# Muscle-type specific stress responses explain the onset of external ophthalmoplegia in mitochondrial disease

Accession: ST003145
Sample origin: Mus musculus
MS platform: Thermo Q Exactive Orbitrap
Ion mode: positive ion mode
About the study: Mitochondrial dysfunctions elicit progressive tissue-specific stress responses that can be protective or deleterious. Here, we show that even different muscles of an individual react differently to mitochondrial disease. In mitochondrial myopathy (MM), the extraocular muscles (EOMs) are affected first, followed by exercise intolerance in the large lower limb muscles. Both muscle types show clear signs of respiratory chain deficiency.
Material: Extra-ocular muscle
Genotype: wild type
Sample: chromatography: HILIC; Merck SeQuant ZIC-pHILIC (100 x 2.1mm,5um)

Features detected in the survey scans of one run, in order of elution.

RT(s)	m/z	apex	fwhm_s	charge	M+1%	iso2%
301	274.165	1.1e5	50	-	-	-
302	234.097	1.5e5	15	-	-	-
302	253.093	1.3e5	9	-	-	-
304	139.131	9.3e5	41	-	-	-
304	252.108	3.9e5	17	-	-	-
304	198.185	2.9e5	85	-	-	-
304	202.144	1.4e5	21	-	-	-
304	236.164	1.2e5	21	-	-	-
304	189.112	1.2e5	15	-	-	-
304	262.129	1.1e5	30	-	-	-
305	160.133	1.5e6	21	1	13	-
305	149.117	4.0e5	86	-	-	-
305	234.133	2.6e5	78	-	-	-
305	377.236	1.7e5	31	-	-	-
305	265.128	1.3e5	9	-	-	-
305	126.077	1.1e5	9	-	-	-
306	178.053	7.4e5	28	-	-	-
306	209.154	2.1e5	63	-	-	-
306	136.055	1.7e5	12	-	-	-
307	103.050	2.2e5	14	-	-	-
308	112.039	1.9e5	9	-	-	-
309	145.142	7.4e5	20	-	-	-
309	101.060	1.9e5	14	-	-	-
309	213.094	1.2e5	34	-	-	-
311	86.096	5.9e5	21	-	-	-
311	183.106	2.9e5	24	-	-	-
311	167.091	2.6e5	17	-	-	-
311	172.080	2.1e5	34	-	-	-
311	156.065	1.5e5	19	-	-	-
311	179.118	1.5e5	12	-	-	-
311	179.057	1.1e5	10	-	-	-
313	119.070	4.6e5	16	-	-	-
313	59.049	1.2e5	22	-	-	-
314	136.057	5.4e5	5	-	-	-
314	136.021	4.2e5	10	-	-	-
314	160.062	4.0e5	35	-	-	-
314	71.013	2.2e5	20	-	-	-
314	91.054	2.1e5	10	-	-	-
314	162.112	1.9e5	14	-	-	-
314	73.028	1.8e5	29	-	-	-
314	211.133	1.7e5	17	-	-	-
314	61.028	1.6e5	26	-	-	-
315	147.065	9.2e5	21	-	-	-
315	67.025	6.5e5	24	-	-	-
315	73.028	3.5e5	16	-	-	-
315	57.034	3.4e5	20	-	-	-
315	61.029	2.9e5	19	-	-	-
315	133.049	2.3e5	19	-	-	-
315	257.113	2.3e5	22	-	-	-
315	168.033	1.6e5	27	-	-	-
315	69.033	1.4e5	13	-	-	-
315	279.159	1.4e5	21	-	-	-
315	164.056	1.2e5	10	-	-	-
316	87.044	3.4e5	28	-	-	-
316	56.050	3.0e5	73	-	-	-
316	141.113	3.0e5	22	-	-	-
316	277.184	3.0e5	24	-	-	-
316	246.145	2.8e5	23	-	-	-
316	309.130	2.4e5	10	-	-	-
316	268.572	2.4e5	19	-	-	-
316	168.123	2.2e5	121	-	-	-
316	69.033	2.1e5	12	-	-	-
316	173.092	2.0e5	23	-	-	-
316	85.028	1.6e5	21	-	-	-
316	174.076	1.6e5	24	-	-	-
316	55.018	1.3e5	15	-	-	-
318	119.035	5.3e5	12	-	-	-
318	268.059	4.5e5	17	-	-	-
318	136.056	4.4e5	16	-	-	-
318	177.088	1.6e5	35	-	-	-
318	85.040	1.5e5	17	-	-	-
318	200.092	1.3e5	22	-	-	-
318	71.012	1.3e5	14	-	-	-
319	268.085	1.3e6	19	-	-	-
319	132.066	7.4e5	69	-	-	-
319	461.181	6.3e5	22	-	-	-
319	268.224	5.7e5	12	-	-	-
319	112.087	3.9e5	36	-	-	-
319	103.039	3.2e5	20	-	-	-
319	210.134	2.1e5	12	-	-	-
319	371.315	1.8e5	30	-	-	-
319	130.050	1.6e5	14	-	-	-
320	267.988	6.4e5	14	-	-	-
320	139.073	6.3e5	17	-	-	-
320	271.111	4.8e5	21	-	-	-
320	149.092	4.7e5	14	-	-	-
320	301.139	3.0e5	29	-	-	-
320	231.142	2.6e5	23	-	-	-
320	99.055	2.2e5	15	-	-	-
320	267.639	1.9e5	23	-	-	-
320	57.033	1.6e5	28	-	-	-
320	125.071	1.6e5	19	-	-	-
320	95.024	1.4e5	7	-	-	-
320	267.753	1.4e5	16	-	-	-
320	188.092	1.3e5	16	-	-	-
321	276.180	1.8e6	24	-	-	-
321	139.050	1.4e6	6	-	-	-
321	164.092	8.4e5	93	-	-	-
321	215.139	7.7e5	20	-	-	-
321	178.072	2.3e5	15	-	-	-
322	268.128	7.4e5	20	-	-	-
322	114.091	3.8e5	29	-	-	-
322	585.198	1.9e5	16	-	-	-
322	306.264	1.8e5	14	-	-	-
322	268.051	1.8e5	9	-	-	-
322	268.168	1.8e5	8	-	-	-
322	268.161	1.5e5	9	-	-	-
323	267.991	2.8e5	10	-	-	-
323	168.102	1.2e5	16	-	-	-
323	472.174	1.2e5	20	-	-	-
323	122.097	1.1e5	7	-	-	-
325	184.170	1.2e6	24	1	16	-
325	128.107	2.9e5	31	-	-	-
325	506.236	1.5e5	14	-	-	-
325	107.070	1.2e5	12	-	-	-
326	82.053	2.2e6	93	-	-	-
326	69.045	1.3e6	6	-	-	-
326	124.112	1.3e6	16	1	11	-
326	81.045	7.9e5	243	-	-	-
326	123.117	5.9e5	28	-	-	-
326	136.057	5.8e5	12	-	-	-
326	117.102	1.8e5	13	-	-	-
326	101.060	1.6e5	12	-	-	-
326	120.065	1.6e5	9	-	-	-
326	111.055	1.4e5	24	-	-	-
326	164.067	1.2e5	38	-	-	-
327	127.050	2.6e5	27	-	-	-
327	242.284	1.8e5	27	-	-	-
327	112.051	1.4e5	19	-	-	-
327	59.049	1.1e5	29	-	-	-
328	158.154	5.6e5	124	-	-	-
328	143.107	1.5e5	26	-	-	-
328	59.073	1.5e5	24	-	-	-
328	134.081	1.5e5	55	-	-	-
328	155.107	1.3e5	8	-	-	-
328	223.048	1.3e5	26	-	-	-
328	169.122	1.2e5	17	-	-	-
328	362.157	1.1e5	6	-	-	-
329	276.268	2.4e6	33	1	20	-
329	144.066	7.6e5	56	-	-	-
329	142.086	6.9e5	35	-	-	-
329	262.116	6.8e5	5	-	-	-
329	171.149	5.6e5	165	-	-	-
329	193.143	5.3e5	104	-	-	-
329	160.097	5.3e5	27	-	-	-
329	217.107	4.2e5	34	-	-	-
329	159.076	3.9e5	12	-	-	-
329	183.102	3.8e5	94	-	-	-
329	208.064	3.8e5	21	-	-	-
329	225.131	3.0e5	89	-	-	-
329	182.081	2.9e5	9	-	-	-
329	186.149	2.2e5	15	-	-	-
329	199.037	2.2e5	10	-	-	-
329	149.023	2.1e5	36	-	-	-
329	141.091	1.7e5	9	-	-	-
329	256.166	1.6e5	20	-	-	-
329	274.165	1.6e5	26	-	-	-
329	218.102	1.6e5	7	-	-	-
329	165.091	1.6e5	14	-	-	-
329	216.196	1.6e5	19	-	-	-
329	269.092	1.5e5	7	-	-	-
329	185.117	1.5e5	9	-	-	-
329	201.112	1.4e5	22	-	-	-
329	171.138	1.4e5	20	-	-	-
329	156.102	1.4e5	28	-	-	-
329	152.071	1.3e5	31	-	-	-
329	180.159	1.3e5	16	-	-	-
329	244.155	1.3e5	8	-	-	-
329	195.088	1.2e5	20	-	-	-
329	171.102	1.2e5	13	-	-	-
329	185.128	1.1e5	24	-	-	-
329	199.169	1.1e5	9	-	-	-
329	200.128	1.1e5	37	-	-	-
330	584.196	5.9e5	19	-	-	-
330	241.058	4.7e5	27	-	-	-
330	104.107	3.2e5	9	-	-	-
330	205.143	2.5e5	97	-	-	-
330	209.154	1.9e5	17	-	-	-
332	208.072	2.1e5	34	-	-	-
332	139.074	1.9e5	22	-	-	-
332	452.154	1.5e5	10	-	-	-
332	140.071	1.4e5	26	-	-	-
332	197.154	1.1e5	34	-	-	-
333	114.055	4.7e5	26	-	-	-
333	207.113	1.7e5	17	-	-	-
333	332.185	1.2e5	54	-	-	-
334	137.059	1.3e6	23	-	-	-
334	228.232	5.8e5	30	-	-	-
334	347.150	2.0e5	13	-	-	-
334	272.295	1.4e5	21	-	-	-
334	309.227	1.3e5	40	-	-	-
335	180.032	7.9e5	27	-	-	-
335	176.092	5.0e5	17	-	-	-
335	314.091	3.5e5	19	-	-	-
335	391.284	1.7e5	23	-	-	-
335	714.467	1.3e5	17	1	48	-
336	126.066	7.4e5	19	1	12	-
336	173.129	2.3e5	24	-	-	-
336	136.104	1.3e5	21	-	-	-
337	104.071	2.4e6	7	-	-	-
